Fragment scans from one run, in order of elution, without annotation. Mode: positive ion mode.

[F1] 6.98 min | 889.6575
101.0931 599
117.0880 917
157.1214 430
175.1318 793
186.1244 723
215.1451 915
233.1740 734
244.1662 999
273.1869 865
302.2073 984
331.2296 420
389.2536 487
447.2946 490
563.3830 465
621.4167 569
679.4608 509
737.5014 460
795.5374 428

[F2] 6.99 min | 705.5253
89.0542 121
101.0942 130
115.0733 312
115.1090 575
117.0890 999
118.0987 119
173.1513 543
174.1586 141
175.1298 799
227.1991 269
231.1592 157
233.1743 360
283.2614 144
291.2239 171
309.2827 283
365.1354 894
366.1425 240
647.5493 130

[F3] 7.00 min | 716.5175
81.0260 112
115.1099 494
117.0892 255
173.1512 303
175.1314 330
185.1333 235
214.1542 255
231.1946 182
243.1759 202
272.1962 139
283.2639 170
289.2321 109
291.2155 116
330.2486 105
429.2825 121
487.3307 112
713.5522 999
714.5555 450

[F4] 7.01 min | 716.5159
99.0793 190
101.0936 140
115.1097 444
173.1525 666
174.1566 367
175.1304 259
185.1330 243
214.1540 555
231.1935 156
233.1734 219
243.1728 262
272.1940 312
283.2614 182
291.2236 174
301.2124 159
525.3657 111
713.5509 999
714.5577 558

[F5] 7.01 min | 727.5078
91.0515 225
99.0770 95
117.0866 167
207.1396 94
269.2475 91
309.2871 208
310.2928 111
381.2514 69
411.3566 119
664.4578 100
724.4639 117
725.0219 80
725.4586 95
725.5004 142
725.5463 160
725.6270 114
725.8175 144
727.5062 999

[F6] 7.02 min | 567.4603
115.9629 28
189.0018 20
279.2314 22
282.1363 20
282.2781 65
283.2967 20
284.2964 24
299.3044 50
303.1950 20
309.3260 51
310.3100 47
327.3420 39
337.1121 26
370.3633 22
428.7717 24
565.4175 26
565.5668 116
567.4568 999

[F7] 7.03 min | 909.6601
99.0743 213
101.0943 299
115.0724 395
117.0882 999
157.1176 351
175.1309 666
204.1516 260
233.1735 866
262.1965 578
282.2102 198
291.2137 557
309.2309 216
349.2657 370
407.2941 263
483.3482 190
599.4448 187
907.6089 255
908.1107 208

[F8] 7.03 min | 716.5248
87.0415 170
101.0919 365
115.1084 245
117.0872 375
173.1515 812
174.1531 164
175.1291 348
185.1338 484
214.1590 416
233.1708 191
243.1757 607
272.1978 515
283.2609 181
487.3150 198
663.4254 143
663.4529 140
713.5576 999
714.5566 498

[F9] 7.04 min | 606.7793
108.0826 497
115.0732 312
117.0882 586
137.1063 424
155.0755 245
175.1307 999
177.1154 144
193.7688 231
227.2003 522
228.2014 208
230.0095 147
232.1158 191
233.1772 546
291.2160 283
328.6838 156
347.2261 139
506.5554 144
539.2906 133

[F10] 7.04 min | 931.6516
99.0751 53
115.0782 55
157.1195 41
175.1332 80
215.1668 40
264.1818 61
445.2716 45
501.2631 38
679.4577 64
738.5139 40
795.5531 59
928.1562 70
928.6567 58
929.1599 167
929.5455 44
929.6037 66
929.6596 113
931.6425 999

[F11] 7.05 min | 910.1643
99.0760 279
101.0943 200
108.0818 268
115.0724 516
117.0885 606
137.1045 439
157.1189 245
159.1364 269
166.1255 316
175.1323 999
195.1497 224
204.1518 321
233.1756 958
262.1955 399
291.2155 475
320.7450 185
349.2569 165
407.3002 180

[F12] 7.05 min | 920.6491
115.0735 652
117.0887 717
175.1311 544
215.1430 727
233.1731 530
244.1652 826
273.1857 642
331.2284 584
389.2580 537
447.2894 452
505.3548 591
561.3615 534
563.3805 731
621.4127 574
737.5108 482
916.6152 788
917.1233 999
917.6123 676

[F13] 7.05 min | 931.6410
115.0753 22
117.0905 49
157.1003 47
159.1382 50
186.1240 34
243.1552 22
293.2050 34
355.0647 22
505.3426 32
564.3860 23
621.4205 40
737.4994 30
912.6411 24
928.1662 33
929.1622 124
929.5917 33
929.6679 104
931.6393 999

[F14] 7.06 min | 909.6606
87.0405 124
99.0779 213
101.0939 242
108.0819 232
115.0700 271
117.0883 842
137.1056 259
157.1205 203
159.1354 232
166.1259 131
175.1311 526
195.1479 140
204.1537 235
233.1745 999
262.1963 310
291.2176 339
320.2394 136
407.2999 158

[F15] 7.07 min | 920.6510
175.1354 644
186.1240 610
233.1740 584
244.1646 999
273.1875 895
302.2105 631
302.7123 475
389.2509 433
447.2959 352
505.3350 704
563.3880 535
621.4198 397
737.4963 443
795.5468 754
853.5856 355
916.6158 686
917.1243 910
917.6229 608

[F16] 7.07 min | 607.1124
87.0412 246
99.0790 414
101.0906 184
108.0820 951
115.0713 380
117.0880 999
137.1055 504
157.1189 327
166.1265 380
174.0705 129
175.1333 877
176.1349 226
215.1644 154
227.2015 463
233.1767 638
234.1744 166
291.2209 354
425.3069 189

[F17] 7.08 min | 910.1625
99.0765 345
101.0935 279
115.0726 457
117.0881 797
137.1048 328
157.1225 225
159.1372 293
166.1268 289
173.1176 186
175.1314 857
195.1485 334
204.1515 479
233.1740 999
262.1970 719
291.2171 835
291.7150 206
320.2387 259
349.2557 378

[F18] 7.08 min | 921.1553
117.0887 656
175.1332 999
186.1221 524
215.1445 664
233.1735 785
244.1637 804
273.1859 384
302.2094 682
302.7131 421
331.2211 415
360.2504 409
447.2930 493
505.3397 539
563.3771 639
737.5047 767
795.5495 510
853.5835 537
917.1204 769

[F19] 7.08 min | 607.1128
87.0406 127
99.0763 375
101.0919 125
108.0817 781
115.0728 459
117.0881 999
137.1036 426
157.1191 111
166.1241 221
175.1303 617
176.1372 101
195.1487 201
227.1976 202
233.1743 726
367.2736 119
425.3086 289
483.3611 136
541.3965 122

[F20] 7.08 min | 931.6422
117.0905 22
215.1420 24
233.1736 35
244.1631 18
380.2654 16
447.3013 24
505.3370 35
621.4260 30
678.4508 17
679.4548 16
795.5492 29
853.5798 33
911.6291 25
928.1558 17
929.0450 15
929.1655 124
929.6646 128
931.6427 999

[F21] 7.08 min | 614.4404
81.0285 250
87.0385 526
99.0769 470
101.0939 225
108.0832 799
117.0867 999
137.1044 955
157.1202 329
166.1265 526
175.1322 723
195.8047 260
203.0873 229
215.1477 313
233.1731 726
244.1646 222
283.2623 864
447.3039 288
505.3368 250

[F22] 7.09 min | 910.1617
87.0398 239
99.0769 269
101.0921 412
108.0829 202
115.0730 309
117.0882 643
137.1041 402
157.1199 138
159.1350 175
166.1278 305
175.1325 999
195.1487 225
204.1546 335
233.1753 751
262.1947 486
291.2170 380
320.2396 255
349.2571 309

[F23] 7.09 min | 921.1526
99.0781 529
117.0857 461
175.1347 599
186.1228 788
215.1456 586
233.1739 383
244.1658 569
273.1871 999
302.2083 508
389.2562 419
447.2982 385
505.3347 621
563.3788 601
621.4174 616
679.4628 526
737.5012 574
795.5417 469
911.6277 385

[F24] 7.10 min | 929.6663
115.0784 160
117.0866 221
175.1328 296
186.1260 172
215.1488 373
233.1751 160
244.1635 194
447.2915 184
505.3409 141
506.3419 150
563.3854 194
679.4551 431
795.5468 361
853.5959 133
911.6291 184
927.1959 204
928.1498 196
929.6671 999

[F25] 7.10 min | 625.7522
475.9908 32
477.9903 36
540.0084 65
541.0095 40
622.0282 999
623.0319 728
624.0344 108

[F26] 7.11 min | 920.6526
99.0763 470
101.0912 378
117.0885 715
159.1373 418
175.1311 717
186.1237 798
215.1444 684
233.1747 570
244.1647 683
273.1875 999
302.2062 830
447.2943 503
505.3354 471
563.3785 364
621.4184 449
679.4636 513
737.4937 384
917.1170 361

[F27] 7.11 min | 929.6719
81.0259 98
175.1338 198
186.1262 152
215.1454 170
233.1760 108
244.1699 153
302.2079 131
447.2915 175
505.3430 163
563.3781 113
621.4230 102
679.4636 116
737.4943 198
795.5502 176
853.5825 196
854.5840 134
928.1650 113
929.6683 999

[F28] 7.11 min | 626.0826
541.0073 33
622.0270 153
623.0322 999
624.0338 175

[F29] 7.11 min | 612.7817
87.0411 295
108.0820 999
115.0724 599
117.0879 519
137.1053 779
157.1210 453
166.1277 693
175.1319 816
176.7915 368
186.1240 270
195.1465 370
195.8018 306
215.1448 338
233.1752 380
235.1614 313
244.1654 286
447.2917 480
505.3384 256

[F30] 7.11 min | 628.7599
108.0824 143
117.0888 287
137.1031 155
155.0789 217
174.0741 172
175.0694 150
175.0891 200
175.1297 256
193.7729 136
232.1105 188
247.8302 172
249.0626 149
283.2616 153
357.7004 126
539.2764 133
625.5008 752
626.5057 382
628.7593 999

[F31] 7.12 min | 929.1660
117.0882 292
157.1010 187
175.1308 209
186.1239 297
206.1386 180
215.1468 197
233.1744 209
244.1666 173
447.2876 153
505.3317 231
563.3795 220
621.4130 292
679.4706 365
680.4581 154
737.5091 265
795.5345 246
853.5829 209
929.1680 999

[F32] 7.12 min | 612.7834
81.0266 379
108.0826 806
115.0708 506
117.0873 999
137.1054 746
166.1259 688
175.1320 894
186.1234 562
195.1472 518
195.8011 385
215.1494 679
233.1739 354
283.2639 302
302.2041 466
389.2534 298
447.2885 365
505.3406 417
563.3757 302

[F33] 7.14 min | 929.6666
99.0771 167
117.0880 121
175.1358 86
186.1233 142
215.1418 93
244.1661 131
273.1898 130
331.2259 93
447.2918 111
563.3778 117
621.4195 149
679.4631 169
737.5015 177
738.5062 94
795.5400 174
927.1953 121
927.6952 166
929.6657 999

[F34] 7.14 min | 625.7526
477.9890 41
540.0071 97
541.0132 32
558.0173 42
622.0284 999
623.0316 796
624.0322 133

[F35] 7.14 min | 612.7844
81.0254 200
87.0403 225
99.0774 312
108.0824 999
115.0737 193
117.0881 909
137.1047 979
157.1177 204
166.1260 750
175.1318 790
186.1239 319
195.8018 489
204.1525 214
215.1497 291
233.1749 457
389.2589 235
447.2964 497
505.3322 241

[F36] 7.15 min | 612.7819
81.0269 138
99.0776 183
108.0824 999
117.0877 545
137.1056 355
157.1205 249
166.1274 613
175.1314 572
206.1401 152
215.1564 216
224.1683 194
233.1750 430
244.1681 193
283.2609 172
389.2491 193
447.2917 315
505.3336 209
563.3745 200

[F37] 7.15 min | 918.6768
117.0876 763
157.1185 496
175.1315 759
186.1228 756
215.1431 587
233.1747 495
244.1671 883
273.1867 999
302.2083 735
389.2657 408
447.2941 707
505.3373 405
563.3743 755
621.4188 757
679.4614 623
737.5018 763
795.5445 545
853.5823 551

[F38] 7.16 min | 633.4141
81.0270 259
117.0894 275
174.0726 246
186.1190 259
203.0967 153
231.0497 143
232.1146 190
233.1820 151
273.1848 159
307.1045 275
348.1988 156
423.1771 145
563.3743 304
621.4106 209
629.4340 156
629.7593 563
630.0916 230
633.4106 999

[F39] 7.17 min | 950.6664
117.0891 470
157.1199 582
175.1323 367
186.1246 672
215.1461 646
233.1735 749
244.1690 999
273.1897 678
291.2171 414
302.2054 401
360.2545 364
389.2634 646
447.2987 454
505.3387 364
563.3824 539
622.4193 356
679.4587 409
737.5003 560

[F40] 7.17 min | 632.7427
99.0762 158
117.0874 241
174.0670 140
186.1240 177
244.1659 83
261.1323 97
447.2905 131
505.3387 114
539.2712 114
563.3716 134
597.3121 138
597.5103 79
628.7613 149
629.0967 999
629.4292 721
629.7631 419
630.1042 215
632.7478 555

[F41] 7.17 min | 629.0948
99.0789 141
117.0864 259
137.1028 140
155.0761 105
157.1174 171
174.0694 96
175.1323 230
203.0916 137
213.1161 130
232.1143 320
249.0594 111
261.1353 139
262.1317 157
291.1547 186
319.1693 89
625.4977 172
626.4987 91
629.0976 999

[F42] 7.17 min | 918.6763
101.0925 531
117.0884 905
175.1313 643
186.1232 726
215.1433 639
233.1742 592
244.1653 999
273.1866 936
302.2094 763
389.2567 518
447.2940 698
505.3401 617
563.3827 636
621.4183 813
679.4605 571
737.5057 804
795.5406 796
853.5874 547

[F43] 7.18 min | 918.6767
115.0732 534
117.0884 914
157.1196 496
175.1309 827
186.1227 999
215.1463 670
233.1741 500
244.1649 636
273.1869 600
302.2094 561
389.2541 499
447.2953 578
505.3354 538
563.3789 484
621.4205 645
679.4609 589
737.5000 604
795.5437 726

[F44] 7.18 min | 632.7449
157.1039 103
175.1345 171
193.7705 114
215.1474 126
232.1151 139
233.1746 145
283.2615 103
290.1562 155
371.2375 115
389.2511 125
505.3457 135
621.4141 117
622.4224 194
629.0958 785
629.4272 999
629.7618 660
630.0995 272
632.7377 362

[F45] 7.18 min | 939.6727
99.0765 408
117.0885 257
137.1050 195
157.1015 172
157.1236 241
159.1371 229
175.1316 621
204.1539 183
233.1731 999
262.1979 293
291.2154 273
319.1794 174
320.2408 394
320.7375 176
407.2946 165
715.5139 183
937.6190 555
938.1187 390

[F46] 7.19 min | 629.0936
87.0387 132
99.0770 100
117.0875 258
157.1168 117
175.1319 257
193.7724 160
203.0936 155
204.0905 150
204.1503 102
233.1104 180
261.1337 211
290.1529 123
319.1764 108
358.2070 160
621.4249 102
625.4997 345
626.5183 141
629.0964 999

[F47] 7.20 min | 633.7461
108.0821 802
115.0695 526
117.0961 710
174.0712 591
175.1334 651
186.1195 591
215.1412 736
261.1357 756
262.1346 486
307.1071 401
365.1510 598
447.2918 533
563.3779 559
564.3755 493
621.4156 519
629.4333 375
630.0822 467
633.7452 999

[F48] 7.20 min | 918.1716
99.0761 391
117.0878 699
157.1200 433
175.1315 725
186.1225 477
215.1457 722
233.1759 406
244.1667 999
273.1881 800
302.2081 749
331.2297 592
447.2958 519
563.3790 569
621.4203 573
679.4612 620
737.4974 611
795.5458 640
853.5847 417

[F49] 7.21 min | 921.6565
117.0881 891
157.1207 514
175.1315 578
186.1231 818
206.1407 415
215.1433 462
233.1742 593
244.1659 923
273.1864 999
302.2097 464
389.2521 538
447.2932 621
505.3390 413
563.3777 559
621.4178 629
679.4640 631
737.5008 508
795.5440 437

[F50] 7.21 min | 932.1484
157.1191 18
186.1232 24
233.1740 13
273.1871 14
360.2488 13
389.2585 13
447.2880 20
563.3756 20
621.4176 19
679.4612 34
737.4994 21
795.5635 15
796.5399 15
853.5900 22
929.1618 128
929.6704 159
930.1684 79
932.1435 999

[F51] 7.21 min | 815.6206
99.0758 33
115.0814 26
228.2065 36
255.2349 59
311.2924 35
636.6003 24
654.6045 66
655.6036 45
680.4053 43
701.5328 26
811.6588 52
812.5268 56
812.6721 36
813.4501 33
813.5324 27
813.5713 33
813.6286 25
815.6237 999

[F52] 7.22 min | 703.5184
99.0772 189
101.0975 196
108.0844 491
115.0723 503
117.0881 999
135.0432 177
137.1060 264
157.1195 213
166.1285 189
175.1325 793
231.1584 140
233.1740 598
309.2825 179
349.2576 201
365.1306 491
599.4272 133
701.4312 128
701.4942 191

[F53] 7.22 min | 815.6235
81.0256 31
101.0885 41
117.0887 43
157.1188 54
235.1397 34
236.1670 37
262.2607 32
289.1624 35
353.8514 35
413.1649 34
636.6006 35
637.6024 35
654.6014 111
655.6084 62
656.6077 30
811.5351 129
812.5308 42
815.6220 999

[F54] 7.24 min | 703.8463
87.0409 183
101.0921 145
108.0802 349
115.0709 375
117.0888 880
137.1046 999
157.1190 136
166.1254 215
175.1302 633
195.1444 154
204.1568 171
233.1744 523
255.2305 136
309.2715 224
365.1374 842
366.1414 163
541.3960 139
701.5061 180

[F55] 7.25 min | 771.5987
89.0538 31
117.0926 59
161.1177 28
174.1454 28
175.1331 49
207.1480 47
247.2054 28
257.2442 28
283.2661 35
710.0040 28
767.5039 41
767.6377 61
768.5068 70
768.6689 44
769.3625 36
769.5500 47
769.6698 284
771.5933 999

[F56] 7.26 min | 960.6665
117.0853 116
175.1320 80
206.1370 49
225.1738 51
233.1873 48
247.1514 52
323.2379 55
360.2465 51
503.3132 49
505.3500 48
621.4315 52
737.4978 65
853.5834 46
957.1996 67
957.6836 113
958.1996 186
958.6859 268
960.6635 999

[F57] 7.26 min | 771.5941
133.0929 24
207.1477 33
221.1364 25
227.1957 20
244.1643 18
256.2330 28
327.7626 24
767.4962 43
767.6375 22
768.5134 26
768.6302 23
768.6641 27
769.5161 20
769.5767 31
769.6210 31
769.6718 182
770.0176 18
771.5980 999

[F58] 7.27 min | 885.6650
114.9643 59
117.0892 88
161.1184 45
173.1541 43
173.9794 49
295.2656 73
299.7196 43
319.1923 46
367.3202 45
394.7686 43
429.0864 65
606.5424 51
869.0040 46
881.6146 65
881.6950 136
882.7052 77
883.2218 43
885.6649 999

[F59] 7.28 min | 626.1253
108.0828 47
117.0882 57
137.1054 32
175.1313 37
233.1749 33
541.0102 34
622.0283 117
623.0311 999
624.0324 182

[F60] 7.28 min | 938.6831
87.0404 194
99.0749 153
108.0823 223
117.0882 523
137.1053 245
157.1180 438
166.1257 193
175.1318 999
176.1348 165
195.1458 169
233.1757 816
262.1985 225
291.2164 360
320.2388 171
349.2612 233
367.2679 136
407.3104 154
541.3909 147

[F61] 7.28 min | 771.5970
159.1371 64
197.0098 42
218.1783 53
229.0062 20
255.2323 27
256.2331 41
298.2317 24
516.2166 23
652.3046 22
721.4209 26
721.8370 22
744.0494 29
768.5068 59
768.8572 25
769.5143 33
769.6140 59
769.6804 80
771.5967 999

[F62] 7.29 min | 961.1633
175.1332 50
186.1257 49
258.1568 39
291.2219 35
403.0020 33
447.3007 36
505.3319 97
737.4987 61
853.5855 37
879.5876 37
957.6852 83
958.1876 112
958.6932 49
959.1928 55
959.3084 48
959.4543 38
959.6536 275
961.1647 999

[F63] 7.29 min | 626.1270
108.0829 58
117.0884 82
137.1059 30
175.1316 55
233.1740 42
622.0317 110
623.0319 999
624.0339 204

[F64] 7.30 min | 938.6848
99.0768 235
101.0945 214
108.0810 314
115.0717 265
117.0886 999
137.1048 335
157.1167 239
159.1350 223
166.1244 460
175.1316 899
195.1505 265
224.1693 211
233.1751 651
262.1958 179
291.2163 599
292.2204 218
309.2274 205
541.3968 209

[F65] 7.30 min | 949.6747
117.0893 999
157.1211 276
175.1321 737
186.1209 218
233.1729 474
244.1664 388
273.1880 273
302.2086 366
505.3289 251
621.4186 168
679.4679 239
737.5085 174
795.5393 192
853.5909 215
911.6210 179
945.6385 269
946.1356 308
946.6484 338

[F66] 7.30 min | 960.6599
157.1211 38
291.7492 32
302.2067 30
359.2057 30
387.2462 30
465.3672 28
505.3400 32
563.3801 37
621.4334 39
679.4557 35
680.4526 34
795.5457 30
796.5281 36
911.6164 41
957.7009 36
958.1957 129
958.6825 117
960.6650 999

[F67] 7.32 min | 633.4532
99.0795 337
101.0927 235
108.0824 694
115.0743 353
117.0879 913
137.1052 999
166.1263 399
175.1310 696
186.1230 355
195.1475 344
195.8032 466
196.1363 277
215.1499 395
233.1751 613
291.2183 265
389.2513 297
505.3299 236
563.3712 221

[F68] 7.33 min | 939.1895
87.0390 313
99.0771 371
101.0928 480
108.0830 313
115.0709 467
117.0875 999
157.1221 475
175.1299 793
195.1456 175
204.1518 453
217.1795 158
233.1745 880
262.1971 427
291.2156 679
349.2586 426
367.2727 151
407.3015 206
465.3406 164

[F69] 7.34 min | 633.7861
99.0766 349
108.0820 999
115.0710 318
117.0876 911
137.1034 736
157.1030 358
157.1198 333
166.1252 566
175.1316 464
186.1233 521
195.1501 338
195.8027 320
215.1481 741
233.1745 696
273.1910 328
389.2538 384
447.2906 387
505.3337 382

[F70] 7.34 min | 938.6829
87.0394 296
99.0758 322
101.0919 508
108.0821 400
115.0735 266
117.0869 648
137.1056 301
157.1206 437
159.1363 259
166.1269 310
175.1328 993
176.1348 372
204.1537 410
233.1744 999
262.1956 387
291.2173 526
349.2629 245
407.3009 275

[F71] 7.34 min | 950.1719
117.0885 999
175.1329 493
215.1460 820
233.1752 627
273.1852 750
302.2093 797
302.7090 488
447.3016 637
505.3405 799
563.3793 823
621.4199 705
679.4554 753
737.5133 551
795.5354 698
796.5382 569
853.5945 774
911.6255 763
946.1455 514

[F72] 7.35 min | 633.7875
87.0397 394
99.0774 304
108.0818 709
115.0708 306
117.0894 999
137.1040 745
157.1207 526
166.1258 632
175.1330 936
186.1221 371
195.1501 450
195.8044 444
215.1513 752
233.1746 708
273.1887 609
291.2186 377
505.3400 329
563.3773 310

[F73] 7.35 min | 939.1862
87.0399 176
99.0759 326
101.0916 284
108.0835 385
115.0722 328
117.0872 999
137.1047 198
157.1177 247
159.1353 198
166.1270 263
175.1315 848
204.1525 485
233.1741 959
262.1993 350
291.2199 541
320.7374 204
407.3027 169
465.3445 153

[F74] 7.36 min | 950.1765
117.0879 580
157.1199 658
175.1321 869
186.1218 969
215.1470 561
273.1862 999
331.2269 583
389.2557 510
447.2907 534
505.3391 662
563.3746 739
621.4172 666
679.4550 602
737.4967 816
738.5034 538
795.5477 681
853.5844 749
911.6187 525

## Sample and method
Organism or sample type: Homo sapiens
MS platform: maXis
Study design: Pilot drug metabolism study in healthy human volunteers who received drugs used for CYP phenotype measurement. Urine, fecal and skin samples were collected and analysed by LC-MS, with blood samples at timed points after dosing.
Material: skin
Clinical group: healthy
Project: DrugMetabolism
MassIVE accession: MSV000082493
